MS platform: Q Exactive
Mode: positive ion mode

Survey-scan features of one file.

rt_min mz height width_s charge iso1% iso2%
8.57 132.059 5.5e5 10 - - -
8.57 499.056 5.5e5 10 - - -
8.57 311.108 5.4e5 12 - - -
8.60 86.060 2.4e6 6 1 6 5
8.60 78.067 1.1e6 10 - - -
8.62 165.088 3.2e7 13 - - -
8.62 118.079 2.6e6 12 - - -
8.62 157.080 1.7e6 13 1 10 -
8.62 164.085 1.2e6 15 - - -
8.62 110.071 8.3e5 13 - - -
8.65 132.066 1.3e8 16 1 0 1
8.65 104.107 9.4e6 38 1 5 -
8.65 265.111 9.2e5 40 1 19 -
8.65 114.055 6.9e5 16 - - -
8.67 133.069 7.6e6 12 1 2 -
8.67 203.066 5.4e6 21 1 8 -
8.69 132.076 3.9e6 10 1 5 4
8.72 94.062 1.1e6 6 - - -
8.72 130.063 9.2e5 6 1 9 87
8.74 258.110 1.5e8 19 1 9 1
8.74 125.000 7.7e5 18 - - -
8.74 184.073 6.4e5 21 1 7 -
8.77 280.091 1.5e6 15 - - -
8.77 259.107 5.5e5 16 - - -
8.79 90.055 2.1e6 15 1 4 -
8.82 130.063 1.2e6 9 - - -
8.82 251.124 9.2e5 15 1 12 -
8.82 129.066 6.9e5 16 - - -
8.84 441.162 2.4e7 13 1 21 3
8.84 94.062 2.0e6 10 - - -
8.89 380.111 6.2e5 10 1 13 -
8.94 666.131 8.2e5 13 1 26 14
8.99 148.073 1.0e8 6 - - -
8.99 146.093 1.8e6 13 - - -
9.04 118.086 2.5e6 35 - - -
9.04 130.044 1.1e6 26 - - -
9.06 295.139 6.4e5 12 - - -
9.09 84.044 1.1e7 7 - - -
9.09 348.070 1.1e6 15 1 11 49
9.11 170.055 3.0e6 13 - - -
9.14 131.118 2.9e6 9 1 10 -
9.14 148.025 1.4e6 13 - - -
9.14 133.059 1.1e6 19 - - -
9.14 114.091 5.5e5 37 - - -
9.14 130.041 5.4e5 18 - - -
9.16 171.076 1.3e7 22 1 8 -
9.16 130.010 1.3e6 16 - - -
9.19 148.073 4.1e8 10 1 6 1
9.19 131.047 8.4e7 19 1 6 1
9.19 85.052 5.9e5 10 - - -
9.19 686.096 5.3e5 16 1 35 -
9.21 130.050 3.8e8 19 1 5 1
9.21 84.044 1.7e7 15 1 5 -
9.21 147.077 8.8e6 12 1 10 19
9.21 664.116 7.6e6 16 1 27 15
9.21 102.068 5.4e6 18 1 5 -
9.26 87.055 2.6e6 6 - - -
9.26 148.064 7.1e5 18 - - -
9.28 130.053 4.1e6 6 - - -
9.28 134.064 3.3e6 6 - - -
9.28 130.056 2.2e6 10 - - -
9.31 104.071 2.4e6 6 - - -
9.31 332.561 5.5e5 9 2 25 -
9.31 155.043 5.3e5 10 - - -
9.33 233.077 4.1e6 15 1 10 -
9.33 493.110 1.6e6 16 1 19 -
9.33 74.023 8.3e5 9 - - -
9.33 90.055 6.3e5 20 - - -
9.33 492.114 5.2e5 10 - - -
9.38 133.061 7.7e7 15 1 5 1
9.38 131.053 8.6e6 9 - - -
9.38 87.055 5.1e6 10 1 3 -
9.38 116.034 2.9e6 10 - - -
9.38 134.058 1.7e6 15 - - -
9.38 144.982 5.7e5 35 - - -
9.41 194.066 1.8e6 16 - - -
9.41 86.060 7.2e5 16 - - -
9.41 87.044 7.1e5 13 - - -
9.43 423.110 4.8e6 13 1 15 4
9.43 377.087 1.0e6 16 - - -
9.43 368.082 6.5e5 16 - - -
9.45 177.039 1.5e7 16 1 7 1
9.45 361.056 9.7e6 15 1 14 4
9.45 378.083 5.0e6 16 1 13 2
9.45 104.071 4.8e6 12 - - -
9.45 131.118 3.5e6 23 - - -
9.45 141.018 3.0e6 12 1 6 -
9.45 360.060 2.6e6 16 - - -
9.45 118.086 2.1e6 26 1 5 -
9.45 129.018 1.6e6 13 - - -
9.45 95.013 9.2e5 17 - - -
9.45 191.066 9.2e5 12 1 8 -
9.45 255.016 8.4e5 16 - - -
9.45 333.086 8.0e5 17 - - -
9.45 174.040 7.5e5 16 - - -
9.45 237.006 7.2e5 17 - - -
9.45 373.037 5.3e5 10 - - -
9.48 383.038 8.2e6 12 1 14 2
9.48 199.021 2.5e6 12 1 7 -
9.48 382.042 2.1e6 12 - - -
9.48 120.066 1.0e6 16 - - -
9.48 192.050 9.9e5 17 - - -
9.48 399.012 8.6e5 13 1 12 -
9.48 276.998 8.5e5 15 - - -
9.48 375.040 6.8e5 19 - - -
9.48 551.073 6.8e5 17 1 31 29
9.48 743.089 6.8e5 10 1 29 -
9.48 416.067 5.4e5 22 1 28 -
9.50 76.039 4.2e6 7 - - -
9.50 224.076 2.0e6 10 1 7 -
9.50 180.087 7.7e5 15 - - -
9.50 190.071 7.6e5 10 - - -
9.50 79.043 6.4e5 7 - - -
9.53 106.050 2.7e7 9 1 3 1
9.53 110.057 4.4e6 9 - - -
9.53 162.076 2.5e6 13 1 6 -
9.53 88.039 1.8e6 10 - - -
9.53 308.090 1.4e6 13 1 13 -
9.53 466.099 1.1e6 7 1 20 -
9.53 166.071 7.0e5 19 - - -
9.53 436.089 7.0e5 7 1 20 -
9.55 216.063 2.7e6 12 1 6 -
9.55 83.060 6.4e5 60 - - -
9.58 508.110 1.9e6 6 1 17 -
9.60 102.055 1.0e7 9 1 5 -
9.60 131.053 7.8e6 15 - - -
9.60 399.144 7.2e6 13 1 17 45
9.60 154.074 3.8e6 19 - - -
9.60 131.034 1.2e6 18 - - -
9.62 84.044 1.3e7 9 1 4 -
9.62 185.071 1.3e6 6 - - -
9.62 252.107 1.0e6 12 - - -
9.62 136.064 9.9e5 13 - - -
9.62 368.090 7.6e5 7 - - -
9.62 130.089 5.6e5 18 - - -
9.65 206.055 3.8e6 26 - - -
9.65 149.058 2.5e6 18 - - -
9.65 86.096 7.6e5 12 - - -
9.67 148.061 2.5e8 18 1 0 1
9.67 149.064 1.5e7 18 1 2 1
9.67 125.000 3.1e6 7 - - -
9.70 389.121 2.1e6 19 - - -
9.72 185.071 2.5e6 9 - - -
9.72 98.984 1.4e6 10 - - -
9.72 148.011 6.2e5 10 - - -
9.75 184.073 7.2e8 18 1 5 1
9.75 367.139 7.3e7 18 1 11 -
9.75 550.205 1.7e6 12 1 17 -
9.75 242.126 7.1e5 16 - - -
9.77 86.096 8.3e5 15 - - -
9.80 427.105 1.1e6 18 - - -
9.80 184.060 7.8e5 16 - - -
9.82 369.143 1.4e6 18 - - -
9.82 222.029 5.7e5 28 - - -
9.84 184.008 2.0e6 16 - - -
9.84 161.129 7.0e5 18 - - -
9.87 184.137 1.1e6 9 - - -
9.87 104.107 1.1e6 46 1 6 -
9.87 395.160 9.2e5 26 - - -
9.89 262.050 6.6e6 47 1 4 -
9.89 263.087 7.2e5 18 - - -
9.94 134.045 5.5e6 13 1 4 -
9.94 139.055 8.3e5 13 - - -
9.94 88.039 7.5e5 12 - - -
10.02 173.021 8.1e5 13 - - -
10.02 185.071 6.2e5 15 - - -
10.12 166.071 1.5e7 18 1 5 1
10.12 118.086 1.9e6 22 - - -
10.14 148.073 1.0e7 35 - - -
10.14 131.047 3.1e6 13 1 5 -
10.14 428.036 2.5e6 15 1 11 48
10.14 84.044 1.7e6 13 - - -
10.16 250.092 9.5e5 15 1 10 -
10.24 245.113 1.1e6 16 1 13 -
10.26 608.089 1.8e6 16 - - -
10.29 609.086 2.2e6 16 - - -
10.29 610.082 1.4e6 16 1 22 5
10.31 204.086 1.5e6 13 1 8 7
10.31 205.083 1.1e6 15 1 9 -
10.31 191.066 5.5e5 19 1 8 -
10.36 293.097 3.6e6 13 1 12 2
10.39 131.047 1.6e6 18 - - -
10.39 104.107 7.8e5 8 - - -
10.39 131.053 7.3e5 21 - - -
10.39 230.066 6.4e5 16 1 9 -
10.41 277.116 6.8e5 13 1 12 -
10.41 265.103 6.7e5 75 1 11 -
10.41 275.087 5.2e5 11 1 14 -
10.44 249.045 4.0e6 14 - - -
10.44 231.097 1.2e6 15 1 11 -
10.69 263.123 8.9e6 12 1 11 1
10.69 156.077 8.6e5 33 1 7 -
10.74 223.075 8.0e5 12 1 26 -
10.74 335.073 5.7e5 14 1 9 -
10.76 203.053 1.0e6 9 1 7 -
10.76 244.079 5.5e5 9 1 8 -
10.79 308.090 7.0e5 42 - - -
10.84 118.086 3.1e6 114 - - -
10.84 270.148 5.8e5 41 - - -
11.02 618.197 5.5e5 27 - - -
